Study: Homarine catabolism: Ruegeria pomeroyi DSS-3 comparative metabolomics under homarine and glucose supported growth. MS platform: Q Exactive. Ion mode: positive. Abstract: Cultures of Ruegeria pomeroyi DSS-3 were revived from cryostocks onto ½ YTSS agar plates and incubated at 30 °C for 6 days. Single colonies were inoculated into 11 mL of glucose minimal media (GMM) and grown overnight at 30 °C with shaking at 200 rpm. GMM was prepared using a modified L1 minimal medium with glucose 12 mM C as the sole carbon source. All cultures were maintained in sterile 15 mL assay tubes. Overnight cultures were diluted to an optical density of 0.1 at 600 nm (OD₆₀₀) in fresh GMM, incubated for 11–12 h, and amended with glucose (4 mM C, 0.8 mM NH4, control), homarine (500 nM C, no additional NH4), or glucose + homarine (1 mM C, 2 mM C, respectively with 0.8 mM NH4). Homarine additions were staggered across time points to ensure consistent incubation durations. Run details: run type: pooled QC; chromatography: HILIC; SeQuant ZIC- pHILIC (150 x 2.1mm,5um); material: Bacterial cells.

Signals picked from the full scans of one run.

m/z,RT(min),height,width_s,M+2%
63.064,11.18,3.3e4,12,-
198.185,11.18,3.1e4,9,-
109.076,11.18,2.6e4,10,-
112.051,11.20,4.4e4,94,-
370.052,11.20,3.4e4,15,-
391.961,11.20,3.3e4,7,-
530.993,11.20,2.8e4,6,-
123.081,11.20,2.6e4,7,-
125.108,11.20,2.1e4,7,-
133.064,11.20,1.7e4,5,-
120.091,11.20,1.5e4,4,-
203.053,11.21,1.2e5,13,-
244.079,11.21,4.5e4,8,-
454.017,11.21,3.2e4,8,-
236.073,11.21,3.0e4,9,-
564.144,11.21,2.9e4,12,-
201.196,11.21,2.5e4,9,-
120.078,11.21,2.3e4,11,-
243.048,11.21,2.3e4,7,-
135.102,11.21,2.2e4,10,-
286.249,11.21,1.9e4,8,-
195.123,11.21,1.8e4,10,-
86.097,11.21,1.6e4,5,-
217.082,11.23,5.8e4,18,-
295.096,11.23,4.3e4,9,-
708.080,11.23,3.1e4,6,-
239.064,11.23,3.0e4,8,-
132.102,11.23,2.0e4,8,-
165.139,11.23,1.8e4,6,-
244.093,11.24,6.5e4,11,-
112.062,11.24,3.9e4,17,-
96.045,11.24,3.6e4,15,-
724.084,11.24,3.4e4,8,-
151.131,11.24,2.4e4,7,-
686.099,11.26,1.2e5,14,-
162.076,11.26,1.2e5,9,-
316.188,11.26,4.8e4,9,-
764.075,11.26,2.8e4,8,-
115.087,11.26,2.4e4,8,-
88.076,11.28,1.4e5,194,-
214.006,11.28,4.0e4,13,-
145.097,11.28,3.5e4,12,-
132.077,11.28,3.1e4,14,-
226.180,11.28,2.9e4,12,-
215.088,11.28,2.0e4,9,-
136.076,11.28,1.7e4,8,-
190.071,11.29,1.7e5,14,-
109.102,11.29,2.7e4,9,-
146.093,11.29,2.4e4,10,-
199.181,11.29,1.9e4,7,-
94.066,11.31,1.1e5,50,-
105.044,11.31,7.0e4,28,-
75.101,11.31,5.9e4,55,-
280.092,11.31,5.6e4,10,-
84.058,11.31,3.3e4,10,-
140.038,11.31,3.2e4,10,-
403.112,11.31,2.6e4,7,-
181.012,11.31,2.6e4,10,-
279.159,11.31,2.6e4,10,-
221.113,11.32,1.7e5,14,-
123.056,11.32,1.1e5,29,-
150.067,11.32,3.9e4,5,-
544.072,11.32,2.8e4,8,-
148.112,11.32,2.7e4,10,-
116.071,11.34,5.0e4,8,-
162.009,11.34,4.4e4,18,-
175.123,11.34,3.9e4,18,-
290.269,11.34,3.6e4,12,-
232.120,11.34,3.4e4,17,-
243.095,11.34,2.8e4,7,-
242.079,11.35,4.6e4,6,-
281.030,11.35,4.1e4,10,-
207.998,11.37,8.5e4,13,-
97.084,11.37,6.2e4,7,-
383.041,11.37,5.8e4,11,-
145.986,11.37,5.3e4,86,-
112.112,11.37,4.4e4,74,-
227.041,11.37,3.7e4,7,-
259.114,11.38,6.2e4,8,-
105.045,11.40,6.7e4,14,-
343.296,11.41,4.2e4,20,-
106.053,11.41,4.2e4,16,-
93.022,11.43,7.2e4,111,-
102.092,11.44,9.6e4,12,-
84.064,11.46,1.5e5,36,-
333.060,11.46,1.1e5,28,-
136.062,11.46,7.4e4,33,-
86.049,11.47,9.1e4,15,-
352.909,11.47,9.0e4,18,-
227.034,11.47,7.9e4,21,-
199.044,11.49,1.1e5,6,-
151.068,11.49,1.0e5,18,-
152.047,11.49,8.4e4,16,-
177.062,11.49,7.7e4,9,-
175.071,11.50,1.5e5,13,-
95.025,11.50,1.2e5,278,-
248.020,11.50,9.1e4,26,-
268.060,11.50,8.3e4,16,-
147.092,11.50,8.0e4,21,-
87.056,11.50,6.5e4,24,-
123.815,11.50,6.0e4,19,-
480.114,11.52,1.1e5,23,-
79.042,11.52,8.3e4,12,-
226.856,11.52,7.1e4,7,-
359.148,11.54,1.6e5,14,-
107.061,11.54,1.4e5,11,-
82.066,11.54,1.3e5,13,-
100.113,11.54,1.2e5,177,-
70.066,11.55,8.7e4,29,-
125.082,11.55,7.3e4,8,-
216.063,11.55,5.9e4,10,-
112.051,11.55,4.5e4,24,-
313.143,11.57,6.2e4,7,-
148.155,11.58,1.1e5,16,-
194.118,11.58,1.1e5,80,-
147.967,11.58,8.0e4,6,-
139.123,11.58,5.3e4,11,-
175.123,11.60,6.4e4,8,-
161.092,11.60,6.1e4,26,-
317.096,11.62,1.6e5,25,-
270.148,11.62,7.8e4,5,-
91.030,11.63,8.6e4,164,-
249.108,11.63,8.4e4,12,-
502.096,11.63,4.1e4,6,-
207.998,11.65,9.2e4,12,-
91.055,11.65,4.3e4,7,-
241.080,11.66,1.0e5,11,-
186.016,11.66,7.9e4,25,-
250.051,11.66,6.2e4,102,-
102.128,11.66,5.8e4,119,-
202.071,11.66,5.7e4,6,-
112.062,11.66,5.2e4,10,-
228.035,11.66,4.9e4,5,-
270.002,11.66,4.4e4,9,-
60.067,11.66,3.6e4,10,-
127.073,11.66,3.5e4,147,-
175.108,11.68,1.1e5,14,-
248.113,11.68,5.9e4,8,-
241.155,11.68,5.6e4,8,-
233.051,11.68,5.2e4,4,-
170.118,11.68,3.7e4,626,-
383.041,11.70,6.6e4,11,-
145.986,11.70,6.1e4,25,-
214.006,11.70,5.1e4,10,-
198.149,11.70,3.9e4,5,-
105.045,11.71,3.6e4,102,-
278.124,11.71,2.9e4,6,-
156.102,11.71,2.6e4,41,-
171.138,11.71,2.1e4,15,-
139.050,11.71,2.1e4,48,-
153.074,11.71,1.9e4,21,-
199.181,11.71,1.9e4,16,-
208.027,11.71,1.8e4,5,-
154.100,11.71,1.6e4,6,-
502.217,11.73,1.3e5,14,-
546.181,11.73,8.3e4,13,-
343.295,11.73,2.7e4,67,-
132.077,11.73,2.3e4,26,-
120.056,11.73,1.9e4,16,-
501.214,11.73,1.5e4,4,-
96.081,11.74,2.4e4,15,-
131.082,11.74,2.2e4,11,-
336.326,11.74,2.0e4,41,-
252.144,11.76,2.7e4,45,-
66.035,11.76,2.2e4,59,-
226.159,11.76,1.8e4,97,-
208.170,11.76,1.6e4,86,-
136.062,11.78,4.5e4,142,-
384.115,11.78,3.4e4,12,-
198.185,11.78,3.1e4,8,-
540.164,11.78,2.6e4,15,-
285.119,11.78,2.3e4,13,-
188.128,11.78,2.1e4,26,-
269.074,11.78,2.0e4,9,-
384.358,11.78,1.7e4,55,-
367.991,11.79,6.9e4,12,-
344.014,11.79,3.9e4,9,-
204.118,11.79,2.8e4,13,-
389.973,11.79,2.8e4,10,-
91.055,11.79,2.6e4,4,-
140.057,11.79,1.7e4,11,-
186.107,11.81,3.5e4,12,-
302.019,11.81,3.3e4,13,-
72.045,11.81,2.7e4,13,-
392.288,11.81,2.0e4,9,-
247.093,11.81,1.8e4,9,-
151.131,11.81,1.8e4,4,-
563.938,11.81,1.5e4,9,-
151.070,11.82,8.7e4,12,-
126.092,11.82,1.9e4,13,-
191.111,11.82,1.9e4,12,-
374.137,11.82,1.8e4,8,-
122.081,11.82,1.5e4,19,-
144.066,11.84,1.1e5,12,-
337.153,11.84,1.0e5,14,-
392.116,11.84,6.6e4,15,-
89.042,11.84,5.9e4,13,-
744.130,11.84,3.9e4,10,-
395.118,11.84,3.7e4,14,-
722.148,11.84,3.4e4,9,-
